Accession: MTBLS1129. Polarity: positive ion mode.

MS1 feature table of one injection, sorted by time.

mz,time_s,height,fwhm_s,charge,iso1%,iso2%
428.336,458,5.5e3,6,-,-,-
109.075,458,3.8e3,45,-,-,-
546.488,459,5.9e3,4,1,40,-
353.232,459,3.6e3,2,-,-,-
384.307,459,3.5e3,3,-,-,-
189.111,459,3.0e3,2,-,-,-
369.209,459,1.8e4,3,1,23,-
313.252,459,9.7e3,3,1,32,-
229.142,459,6.5e3,5,-,-,-
385.181,459,5.5e3,2,-,-,-
247.167,459,4.6e3,6,-,-,-
111.090,459,3.6e3,26,-,-,-
383.278,459,4.6e3,6,-,-,-
443.212,460,9.2e3,3,-,-,-
350.210,460,3.4e3,2,-,-,-
261.127,461,7.6e3,4,-,-,-
189.162,461,6.7e3,3,-,-,-
161.131,461,6.7e3,3,-,-,-
341.161,461,6.7e3,5,-,-,-
689.399,461,3.6e3,3,1,49,36
677.452,461,3.3e3,3,1,52,-
203.176,461,3.2e3,4,-,-,-
816.590,461,2.8e3,3,-,-,-
835.664,461,1.4e4,3,1,47,21
766.571,461,1.1e4,3,1,39,45
782.851,461,9.9e3,2,-,-,-
834.592,461,9.1e3,3,-,-,-
344.241,461,9.1e3,4,1,27,21
175.147,461,7.8e3,3,-,-,-
179.142,461,6.0e3,3,-,-,-
193.158,461,5.7e3,3,-,-,-
147.116,461,5.5e3,3,-,-,-
833.646,461,4.5e3,4,-,-,-
334.163,461,4.1e3,4,-,-,-
105.069,461,3.9e3,3,-,-,-
135.117,461,3.8e3,4,-,-,-
165.124,461,3.7e3,2,-,-,-
739.571,461,3.3e3,4,-,-,-
792.582,461,3.3e3,4,-,-,-
441.295,461,3.2e3,8,-,-,-
121.099,461,3.2e3,3,-,-,-
91.053,461,3.0e3,2,-,-,-
271.154,461,2.8e3,2,-,-,-
461.186,461,1.4e4,3,1,18,-
639.391,461,1.1e4,3,1,37,-
806.566,461,1.0e4,3,1,39,-
832.578,461,1.0e4,3,-,-,-
707.375,461,9.4e3,3,-,-,-
876.568,461,9.3e3,3,1,47,18
834.600,461,9.2e3,4,-,-,-
360.222,461,8.0e3,3,-,-,-
836.661,461,6.8e3,4,1,42,14
754.538,461,6.8e3,2,1,35,-
824.541,461,6.7e3,3,1,43,-
723.493,461,5.9e3,4,-,-,-
207.173,461,5.2e3,3,-,-,-
163.147,461,5.0e3,2,-,-,-
303.218,461,4.4e3,4,-,-,-
709.370,461,4.2e3,2,-,-,-
807.563,461,3.8e3,3,-,-,-
695.418,461,3.7e3,3,-,-,-
622.432,461,3.6e3,3,-,-,-
119.084,461,3.5e3,4,-,-,-
941.610,461,3.5e3,3,-,-,-
775.365,461,3.4e3,3,1,51,-
605.443,461,2.9e3,2,-,-,-
559.383,461,2.9e3,16,-,-,-
798.539,462,9.4e3,3,1,31,-
641.379,462,5.6e3,2,1,39,-
320.199,462,5.2e3,4,-,-,-
818.599,462,3.6e3,4,-,-,-
378.297,462,3.5e3,13,-,-,-
909.537,462,3.2e3,30,-,-,-
848.539,462,3.1e3,4,1,48,-
383.203,462,6.1e3,16,-,-,-
626.396,462,4.7e3,25,-,-,-
218.151,462,4.6e3,7,-,-,-
578.413,462,2.9e3,16,-,-,-
713.443,462,5.2e3,23,-,-,-
218.148,462,4.8e3,8,-,-,-
133.062,462,4.4e3,21,-,-,-
471.329,462,4.1e3,3,-,-,-
421.231,462,3.6e3,3,-,-,-
515.357,463,3.8e3,49,-,-,-
282.277,464,7.1e3,2,-,-,-
485.360,464,4.9e3,3,1,31,-
220.026,464,3.3e3,5,-,-,-
313.273,464,6.6e3,3,1,21,-
788.609,464,3.8e3,3,-,-,-
759.572,465,4.1e3,35,-,-,-
220.023,466,3.6e3,2,-,-,-
111.090,466,4.4e3,3,-,-,-
230.138,466,2.7e3,2,-,-,-
284.910,467,4.5e3,10,-,-,-
788.619,467,4.4e3,3,-,-,-
283.223,467,4.5e3,2,-,-,-
245.099,467,2.8e3,4,-,-,-
473.368,467,2.8e3,7,-,-,-
210.127,467,2.8e3,3,-,-,-
752.540,468,5.2e3,23,-,-,-
247.167,468,4.3e3,3,-,-,-
429.334,468,2.9e3,7,-,-,-
356.313,468,3.3e3,3,-,-,-
280.095,468,4.5e3,7,-,-,-
313.252,468,3.9e3,1,-,-,-
369.209,468,3.8e3,3,-,-,-
387.182,469,8.5e3,3,1,21,31
301.180,469,3.3e3,11,-,-,-
628.540,469,2.9e3,5,-,-,-
92.503,469,2.8e3,32,-,-,-
384.310,469,4.3e3,18,-,-,-
220.026,469,3.8e3,3,-,-,-
558.355,469,3.0e3,4,-,-,-
243.883,469,2.8e3,6,-,-,-
559.380,469,2.8e3,3,-,-,-
536.369,470,6.3e3,4,-,-,-
709.492,470,4.9e3,50,-,-,-
339.286,470,3.3e3,4,-,-,-
282.277,470,4.4e3,10,-,-,-
69.994,470,4.6e3,24,-,-,-
460.269,470,4.5e3,9,1,36,-
623.314,470,3.0e3,13,-,-,-
165.989,471,1.2e4,98,-,-,-
345.210,471,6.5e3,3,-,-,-
289.250,471,5.9e3,3,-,-,-
744.576,471,3.2e3,2,-,-,-
834.602,471,2.8e3,5,-,-,-
351.226,471,1.2e4,3,-,-,-
788.607,471,4.3e3,10,-,-,-
534.397,471,2.8e3,3,1,48,-
766.569,471,2.8e3,3,-,-,-
626.390,472,4.4e3,3,1,25,-
218.151,472,4.3e3,3,-,-,-
578.414,472,3.7e3,14,-,-,-
670.425,472,3.2e3,9,-,-,-
735.570,472,3.1e3,15,-,-,-
371.100,472,4.4e3,3,-,-,-
355.067,472,4.1e3,3,-,-,-
177.111,472,3.0e3,16,-,-,-
91.008,472,4.0e3,25,-,-,-
562.127,472,2.7e3,3,-,-,-
142.987,473,6.6e3,21,-,-,-
91.504,473,1.8e4,25,-,-,-
824.540,473,2.8e3,2,-,-,-
382.322,473,2.7e3,7,-,-,-
99.512,473,1.5e4,25,-,-,-
628.532,473,2.7e3,12,-,-,-
177.115,474,3.0e3,2,-,-,-
489.357,474,8.1e3,3,-,-,-
220.026,475,4.2e3,4,-,-,-
245.099,475,3.8e3,4,-,-,-
812.614,475,3.0e3,25,-,-,-
184.985,475,1.6e4,31,-,-,-
100.956,475,7.7e3,26,-,-,-
145.954,475,4.4e3,25,-,-,-
406.264,475,8.1e3,79,-,-,-
100.510,476,6.4e3,27,-,-,-
362.235,476,4.3e3,2,-,-,-
143.959,476,9.7e3,30,-,-,-
284.910,476,4.3e3,5,-,-,-
473.364,476,3.9e3,16,-,-,-
517.387,476,3.2e3,27,-,-,-
248.059,476,3.0e3,3,-,-,-
453.168,476,3.5e3,12,-,-,-
516.386,477,7.3e3,21,-,-,-
167.988,477,6.5e3,43,-,-,-
186.980,477,6.5e3,32,-,-,-
218.151,477,3.7e3,3,-,-,-
248.055,477,3.3e3,10,-,-,-
667.557,477,7.9e3,3,1,45,16
220.023,477,4.0e3,6,-,-,-
604.439,477,3.9e3,4,-,-,-
744.578,477,3.2e3,2,-,-,-
118.121,478,1.2e4,3,-,-,-
429.337,478,2.9e3,9,-,-,-
140.996,478,1.5e4,39,-,-,-
245.099,478,3.8e3,4,-,-,-
230.138,478,4.0e3,4,-,-,-
226.952,478,2.8e3,8,-,-,-
111.091,479,5.8e3,8,-,-,-
315.194,479,3.4e3,2,-,-,-
423.300,479,2.8e3,3,-,-,-
271.154,479,2.7e3,3,-,-,-
229.139,479,8.5e3,46,-,-,-
139.096,479,2.7e3,29,-,-,-
284.910,480,4.0e3,4,-,-,-
561.414,480,3.4e3,19,-,-,-
578.415,480,3.2e3,24,-,-,-
868.545,480,3.0e3,15,-,-,-
118.064,480,1.1e4,14,-,-,-
445.230,480,8.0e3,3,1,29,-
513.216,480,5.4e3,4,1,29,-
280.095,480,5.3e3,15,-,-,-
781.560,480,4.1e3,4,-,-,-
766.568,480,3.3e3,3,1,37,-
332.331,480,1.7e4,2,-,-,-
310.312,480,9.5e3,2,-,-,-
312.324,480,9.4e3,2,-,-,-
241.882,480,9.0e3,2,-,-,-
391.195,481,9.4e3,3,1,25,-
387.197,481,9.2e3,3,-,-,-
247.163,481,5.2e3,5,-,-,-
371.228,481,5.0e3,3,1,40,-
530.213,481,3.4e3,4,-,-,-
834.592,481,3.3e3,8,-,-,-
462.217,481,3.2e3,4,-,-,-
248.052,481,3.2e3,4,-,-,-
406.535,481,8.7e3,3,-,-,-
360.323,481,5.0e3,6,-,-,-
247.167,481,4.6e3,4,-,-,-
788.619,481,4.0e3,4,1,33,-
735.570,481,3.5e3,19,-,-,-
321.314,481,3.4e3,6,1,29,-
422.302,481,1.5e4,6,1,26,12
229.142,482,9.3e3,3,-,-,-
752.538,482,5.1e3,10,-,-,-
460.268,482,5.1e3,12,-,-,-
603.531,482,5.0e3,12,1,38,-
315.195,482,3.5e3,4,-,-,-
788.605,482,4.1e3,3,-,-,-
282.281,482,3.3e3,4,-,-,-
327.196,483,3.3e3,17,-,-,-
89.506,483,3.4e3,41,-,-,-
706.585,483,2.8e3,5,-,-,-
229.139,483,9.3e3,3,-,-,-
142.989,483,5.2e3,13,-,-,-
177.111,483,3.5e3,11,-,-,-
271.154,484,3.0e3,2,-,-,-
734.568,484,9.3e3,50,-,-,-
759.569,484,3.6e3,14,-,-,-
220.026,485,4.5e3,4,-,-,-
670.418,485,3.5e3,16,-,-,-
414.270,485,5.8e3,21,-,-,-
553.313,485,2.7e3,45,-,-,-
395.219,485,1.9e4,3,1,23,38
757.558,485,4.3e3,1,-,-,-
195.156,485,2.9e3,95,-,-,-
248.055,486,3.6e3,2,-,-,-
577.518,486,2.7e3,13,-,-,-
744.578,486,3.7e3,6,-,-,-
230.138,486,3.5e3,4,-,-,-
282.277,486,3.5e3,2,-,-,-
365.135,486,2.8e3,13,-,-,-
247.167,487,5.7e3,3,-,-,-
605.542,487,2.7e3,2,-,-,-
643.257,488,4.1e3,7,1,35,-
670.417,488,3.8e3,2,1,23,-
704.573,488,3.6e3,6,-,-,-
258.136,488,2.8e3,3,-,-,-
380.209,488,1.9e4,4,1,22,39
625.391,488,1.9e4,45,1,34,7
681.577,488,1.6e4,4,1,41,11
806.564,488,1.3e4,3,1,41,-
301.074,488,1.3e4,11,1,17,-
834.591,488,1.2e4,3,-,-,-
876.567,488,1.2e4,3,1,49,18
798.539,488,1.1e4,6,1,31,-
437.192,488,1.1e4,36,1,25,-
395.213,488,8.8e3,2,1,18,-
824.545,488,8.0e3,4,1,38,-
723.495,488,7.6e3,3,-,-,-
754.536,488,7.4e3,3,1,33,-
236.070,488,7.0e3,64,-,-,-
158.963,488,6.1e3,41,-,-,-
220.023,488,4.9e3,4,-,-,-
283.261,488,4.7e3,3,-,-,-
445.335,488,4.7e3,70,-,-,-
400.304,488,4.4e3,57,-,-,-
804.550,488,4.3e3,3,-,-,-
792.583,488,4.1e3,4,-,-,-
557.219,488,3.9e3,8,1,35,-
848.536,488,3.8e3,4,1,39,-
816.585,488,3.6e3,3,1,36,-
563.430,488,3.1e3,3,1,43,-
271.158,488,3.0e3,2,-,-,-
794.586,488,3.0e3,5,-,-,-
475.155,488,3.0e3,3,-,-,-
597.336,488,2.7e3,9,1,35,-
766.569,489,1.7e4,3,1,38,36
782.851,489,1.6e4,2,1,7,-
835.660,489,1.4e4,3,1,45,19
339.181,489,1.3e4,4,1,19,34
834.599,489,1.3e4,4,-,-,-
832.577,489,1.2e4,4,-,-,-
651.565,489,1.1e4,3,1,43,13
327.225,489,9.9e3,3,1,21,-
867.540,489,8.8e3,29,1,39,-
463.199,489,8.4e3,3,1,23,-
378.208,489,7.8e3,4,1,24,-
337.103,489,7.4e3,47,-,-,-
740.556,489,6.5e3,3,1,34,-
833.648,489,5.4e3,3,-,-,-
713.441,489,5.4e3,17,1,36,-
226.952,489,5.2e3,7,-,-,-
349.183,489,5.0e3,33,-,-,-
818.595,489,4.7e3,4,1,37,-
218.148,489,4.4e3,10,-,-,-
441.298,489,4.4e3,13,1,28,-
796.592,489,4.4e3,3,-,-,-
158.153,489,4.4e3,44,-,-,-
893.555,489,3.5e3,21,-,-,-
790.563,489,3.3e3,5,-,-,-
774.541,489,3.2e3,26,1,33,-
711.412,489,3.0e3,3,1,44,-
315.185,489,2.7e3,4,-,-,-
245.102,489,2.7e3,4,-,-,-
739.569,489,4.2e3,4,-,-,-
670.426,489,3.7e3,8,-,-,-
724.510,489,3.1e3,4,-,-,-
354.284,490,8.0e3,67,-,-,-
421.234,490,4.8e3,11,-,-,-
218.151,490,4.2e3,7,-,-,-
648.455,490,2.7e3,8,-,-,-
719.629,490,5.8e3,3,1,45,20
744.595,490,3.3e3,5,-,-,-
645.468,490,3.1e3,3,-,-,-
282.277,490,3.0e3,14,-,-,-
199.187,491,1.0e4,109,-,-,-
489.360,491,8.5e3,25,-,-,-
365.301,491,2.8e3,3,-,-,-
220.023,491,5.5e3,5,-,-,-
623.451,491,4.4e3,3,2,59,-
625.932,491,2.8e3,3,1,32,-
762.588,492,5.4e3,16,-,-,-
271.154,492,2.9e3,9,-,-,-
383.203,492,1.6e4,26,-,-,-
399.250,492,3.8e3,35,-,-,-
603.915,492,3.4e3,3,-,-,-
280.095,493,5.7e3,13,-,-,-
604.423,493,4.7e3,3,-,-,-
601.440,493,4.6e3,3,2,58,-
752.534,493,3.2e3,6,-,-,-
494.563,493,1.0e4,4,1,36,-
351.285,493,3.5e3,3,-,-,-
474.308,493,2.7e3,3,-,-,-
473.299,493,1.0e4,3,-,-,-
451.314,493,4.7e3,2,-,-,-
414.267,493,4.5e3,7,-,-,-
327.202,493,3.3e3,3,-,-,-
579.425,494,5.8e3,3,2,62,-
709.495,494,3.7e3,6,-,-,-
460.268,494,4.8e3,14,-,-,-
581.903,494,3.8e3,3,1,31,-
327.197,494,3.3e3,34,-,-,-
559.889,495,5.0e3,3,1,22,-
557.412,495,7.2e3,3,2,60,-
247.163,495,5.9e3,9,-,-,-
640.583,495,3.7e3,3,1,42,-
560.411,496,7.0e3,19,-,-,-
568.563,496,4.1e3,5,1,46,-
640.592,496,3.5e3,3,-,-,-
515.352,496,3.1e3,4,-,-,-
535.400,496,8.3e3,3,2,57,-
284.910,496,2.7e3,10,-,-,-
359.239,496,9.1e3,73,-,-,-
537.880,496,6.2e3,3,-,-,-
610.575,496,5.7e3,3,-,-,-
218.148,496,3.9e3,3,-,-,-
365.134,496,3.4e3,21,-,-,-
247.167,497,6.9e3,5,-,-,-
561.412,497,2.7e3,12,-,-,-
229.139,497,1.1e4,11,-,-,-
516.385,497,8.6e3,23,-,-,-
515.864,497,7.9e3,3,1,18,-
518.342,497,3.0e3,3,2,52,-
513.388,497,8.2e3,3,2,64,-
384.308,497,4.6e3,17,-,-,-
496.332,498,3.6e3,4,2,63,-
243.941,498,3.4e3,4,-,-,-
491.373,498,9.9e3,3,2,44,-
158.153,498,3.2e3,7,-,-,-
482.860,498,2.8e3,3,2,50,-
382.322,498,2.7e3,8,-,-,-
425.213,499,1.6e4,63,-,-,-
493.852,499,8.1e3,3,1,20,-
734.567,499,4.8e3,15,-,-,-
204.122,499,3.0e3,11,-,-,-
428.334,499,1.1e4,12,1,32,-
787.602,499,7.4e3,10,-,-,-
230.141,499,4.4e3,14,-,-,-
471.843,500,6.7e3,4,-,-,-
469.361,500,6.4e3,3,2,55,-
248.055,500,4.6e3,3,-,-,-
362.904,500,3.0e3,11,-,-,-
472.361,500,1.1e4,23,-,-,-
471.836,500,7.5e3,4,1,16,-
474.317,500,3.8e3,3,2,49,-
460.846,500,3.6e3,3,-,-,-
133.074,500,2.7e3,3,-,-,-
515.357,500,2.9e3,11,-,-,-
876.659,501,2.9e3,2,1,51,-
449.824,501,4.0e3,4,-,-,-
139.097,501,3.4e3,16,-,-,-
441.306,501,3.2e3,7,-,-,-
784.576,501,3.8e3,7,-,-,-
604.446,501,3.4e3,4,-,-,-
312.090,502,7.3e3,4,1,22,-
357.138,502,8.8e3,74,1,24,-
582.367,502,5.2e3,24,-,-,-
341.302,502,2.8e3,3,-,-,-
